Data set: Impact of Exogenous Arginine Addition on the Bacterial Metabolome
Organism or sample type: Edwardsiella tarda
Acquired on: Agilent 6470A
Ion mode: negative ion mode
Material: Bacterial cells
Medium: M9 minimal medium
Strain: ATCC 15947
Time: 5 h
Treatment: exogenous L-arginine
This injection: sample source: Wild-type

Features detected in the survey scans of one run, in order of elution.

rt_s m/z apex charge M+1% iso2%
332 141.055 5.5e5 - - -
332 243.048 5.4e5 - - -
332 154.062 4.7e5 - - -
332 716.349 4.6e5 - - -
332 482.298 4.3e5 - - -
332 141.016 4.3e5 - - -
332 437.201 4.3e5 - - -
333 319.133 3.2e6 - - -
333 419.157 2.8e6 1 25 -
333 142.991 2.5e6 - - -
333 365.138 2.2e6 - - -
333 355.110 1.9e6 - - -
333 236.999 1.6e6 - - -
333 143.070 1.4e6 - - -
333 571.310 1.3e6 - - -
333 618.296 1.3e6 - - -
333 359.124 1.1e6 - - -
333 215.092 8.9e5 - - -
333 427.256 8.0e5 - - -
333 901.431 6.8e5 - - -
333 415.255 6.4e5 - - -
333 328.151 6.0e5 - - -
333 999.995 6.0e5 - - -
333 357.107 5.8e5 - - -
333 828.442 5.7e5 - - -
333 173.022 5.2e5 - - -
333 157.007 4.9e5 - - -
333 298.140 4.9e5 - - -
333 199.061 4.5e5 - - -
333 371.230 3.0e6 1 20 -
333 378.167 2.7e6 1 23 -
333 328.224 2.2e6 - - -
333 498.293 1.7e6 - - -
333 1117.519 1.4e6 1 51 -
333 503.288 1.1e6 - - -
333 1060.496 1.1e6 - - -
333 558.255 1.0e6 2 59 -
333 529.263 8.8e5 - - -
333 456.283 8.7e5 - - -
333 217.107 8.6e5 - - -
333 331.141 7.7e5 - - -
333 613.299 6.9e5 - - -
333 400.150 6.8e5 - - -
333 743.359 6.5e5 - - -
333 185.006 6.3e5 - - -
333 451.085 6.1e5 - - -
333 524.309 5.5e5 - - -
333 191.034 5.4e5 - - -
333 461.240 4.2e5 - - -
334 429.235 2.6e6 - - -
334 147.044 1.6e6 - - -
334 465.145 1.5e6 - - -
334 220.954 1.3e6 - - -
334 311.957 1.3e6 - - -
334 299.078 1.3e6 - - -
334 297.978 1.3e6 - - -
334 622.357 1.1e6 - - -
334 431.169 8.8e5 - - -
334 455.097 7.6e5 - - -
334 189.017 6.8e5 - - -
334 414.153 6.5e5 - - -
334 244.028 5.7e5 - - -
334 125.001 5.5e5 - - -
334 156.990 5.5e5 - - -
334 233.024 5.0e5 - - -
334 261.851 3.8e5 - - -
334 121.054 3.0e6 - - -
334 175.039 2.7e6 - - -
334 435.188 1.5e6 - - -
334 500.273 1.3e6 - - -
334 185.027 1.0e6 - - -
334 836.379 1.0e6 - - -
334 199.002 7.4e5 - - -
334 343.116 7.1e5 - - -
334 312.156 6.5e5 - - -
334 243.027 5.3e5 - - -
334 217.071 4.8e5 - - -
334 260.916 4.0e5 - - -
335 489.271 2.8e6 1 26 -
335 121.023 2.3e6 - - -
335 546.278 1.3e6 - - -
335 558.278 1.2e6 - - -
335 557.684 9.3e5 - - -
335 610.357 8.9e5 - - -
335 557.294 8.1e5 - - -
335 583.310 8.1e5 - - -
335 587.306 8.0e5 - - -
335 153.018 8.0e5 - - -
335 673.341 8.0e5 - - -
335 408.211 7.7e5 - - -
335 685.390 6.5e5 - - -
335 514.287 6.1e5 - - -
335 527.319 4.9e5 - - -
335 215.056 4.0e5 - - -
336 281.100 3.2e6 - - -
336 384.143 3.0e6 - - -
336 287.078 2.9e6 - - -
336 357.214 2.8e6 - - -
336 241.119 2.3e6 - - -
336 265.030 2.1e6 - - -
336 454.267 1.8e6 - - -
336 306.004 1.6e6 - - -
336 508.238 1.1e6 - - -
336 399.261 1.1e6 - - -
336 187.013 1.0e6 - - -
336 319.983 9.9e5 - - -
336 203.092 9.5e5 - - -
336 218.049 9.0e5 - - -
336 259.013 8.7e5 - - -
336 585.325 8.6e5 - - -
336 203.013 8.6e5 - - -
336 436.135 8.1e5 - - -
336 468.161 8.1e5 - - -
336 403.076 8.0e5 - - -
336 425.276 6.5e5 - - -
336 744.381 6.4e5 - - -
336 586.307 5.5e5 - - -
336 451.218 5.0e5 - - -
336 227.998 4.8e5 - - -
336 330.203 2.7e6 - - -
336 300.192 2.3e6 - - -
336 657.347 1.4e6 - - -
336 1071.536 1.4e6 1 54 -
336 200.997 1.3e6 - - -
336 544.262 9.9e5 - - -
336 535.261 8.2e5 - - -
336 502.289 8.0e5 - - -
336 485.273 6.9e5 - - -
336 862.395 6.8e5 - - -
336 496.314 6.5e5 - - -
336 500.309 6.5e5 - - -
336 744.321 6.2e5 - - -
336 468.282 6.1e5 - - -
336 116.049 5.4e5 - - -
336 145.922 4.8e5 - - -
337 151.039 3.1e6 - - -
337 315.085 2.4e6 - - -
337 1153.552 2.4e6 1 57 -
337 171.006 1.0e6 - - -
337 101.060 9.2e5 - - -
337 1060.549 8.9e5 - - -
337 1000.498 8.5e5 - - -
337 445.209 8.5e5 - - -
337 671.362 8.3e5 - - -
337 171.102 7.9e5 - - -
337 241.108 7.7e5 - - -
337 251.056 7.3e5 - - -
337 247.118 6.0e5 - - -
337 325.105 5.3e5 - - -
337 285.063 4.8e5 - - -
337 576.271 2.5e6 2 52 -
337 314.208 2.3e6 - - -
337 477.235 1.5e6 - - -
337 469.266 1.4e6 - - -
337 812.492 1.3e6 - - -
337 113.059 1.3e6 - - -
337 129.061 1.2e6 - - -
337 254.101 1.1e6 - - -
337 677.316 1.1e6 - - -
337 119.049 1.0e6 - - -
337 158.986 9.0e5 - - -
337 339.988 8.7e5 - - -
337 445.230 7.9e5 - - -
337 451.146 7.9e5 - - -
337 559.253 7.7e5 - - -
337 349.069 7.5e5 - - -
337 289.023 7.5e5 - - -
337 773.363 7.4e5 - - -
337 536.182 6.5e5 - - -
337 405.214 6.0e5 - - -
337 703.888 5.5e5 - - -
338 734.338 1.6e6 1 39 -
338 406.198 1.5e6 - - -
338 362.952 1.3e6 - - -
338 355.116 1.3e6 - - -
338 742.416 1.1e6 - - -
338 162.022 7.1e5 - - -
338 376.967 6.6e5 - - -
338 192.992 6.1e5 - - -
338 226.006 6.0e5 - - -
338 341.935 5.4e5 - - -
338 131.034 4.4e5 - - -
339 397.245 1.2e6 - - -
339 344.219 7.7e5 - - -
339 283.083 6.5e5 - - -
339 380.180 2.9e6 - - -
339 411.261 1.9e6 - - -
339 441.271 1.8e6 - - -
339 686.374 1.6e6 - - -
339 154.013 1.5e6 - - -
339 428.250 1.4e6 - - -
339 164.034 1.4e6 - - -
339 159.006 1.2e6 - - -
339 484.314 8.6e5 - - -
339 631.369 6.1e5 - - -
340 188.997 2.9e6 - - -
340 339.121 2.5e6 - - -
340 233.004 2.4e6 - - -
340 174.055 2.4e6 - - -
340 155.070 2.2e6 - - -
